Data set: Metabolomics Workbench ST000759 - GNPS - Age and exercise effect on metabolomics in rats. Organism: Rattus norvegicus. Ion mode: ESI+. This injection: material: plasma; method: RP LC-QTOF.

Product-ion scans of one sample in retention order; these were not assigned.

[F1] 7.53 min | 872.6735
814.6278 999;
872.6646 646;
184.0726 103

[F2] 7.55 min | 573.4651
573.4651 999;
538.4893 307;
59.0623 209;
205.0824 54;
556.4417 45;
299.2672 39;
314.2799 39;
556.4866 36;
538.5261 35;
571.6362 27;
313.2636 27;
413.2621 23;
313.2852 20;
300.2704 20;
538.4604 18;
85.1026 14

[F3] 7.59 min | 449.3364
449.3399 999;
59.0627 559;
419.3105 521;
350.3430 56;
410.3087 52;
162.9464 51;
262.2549 48

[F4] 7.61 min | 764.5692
764.5678 999;
102.1280 328;
663.4509 124;
607.3889 42;
551.3235 28;
579.5320 22;
184.0727 19;
665.4563 18;
495.2632 18;
762.1287 15

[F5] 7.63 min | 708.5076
708.5079 999;
663.4502 726;
607.3879 341;
551.3253 231;
495.2635 176;
439.2007 43

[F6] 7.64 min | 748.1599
184.0710 999;
185.0708 111

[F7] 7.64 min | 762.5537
762.5646 999;
184.0734 109;
663.4503 105;
607.3889 52;
100.1132 50;
551.3268 27;
495.2642 16;
760.1344 6

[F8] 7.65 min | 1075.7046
685.4318 999;
1075.7085 971;
413.2650 157

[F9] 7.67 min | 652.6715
652.6636 999;
88.1133 190;
565.5632 112;
297.2826 31;
650.5661 25;
635.5091 18;
641.5132 12;
261.1070 12;
310.3177 12;
311.2968 10;
634.5914 9;
262.0943 8

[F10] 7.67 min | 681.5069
664.4531 999;
608.3907 289;
552.3287 193;
496.2675 132;
495.2626 61;
551.3240 56

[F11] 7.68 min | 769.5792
628.5555 999;
184.0714 576;
710.5172 445;
100.1138 430;
728.3602 278;
552.5009 242;
513.3303 233;
752.5857 212;
710.4778 206;
369.3403 198;
752.6149 106;
576.5084 62;
391.3185 51

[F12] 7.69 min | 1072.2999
1072.2979 999;
355.0696 142;
371.0988 106;
1037.2681 106;
445.1162 63;
503.0987 61;
429.0858 51;
429.0970 38;
664.4726 21;
1037.2263 21;
1012.5583 21;
1012.6110 21;
341.0143 19;
815.2248 18;
223.0700 17;
281.0519 16;
577.1202 16;
1021.2053 16;
221.0829 14;
266.9955 13;
297.0744 13;
665.4680 13;
813.6740 9;
799.2048 9;
340.9977 9;
184.0726 9;
341.0286 6
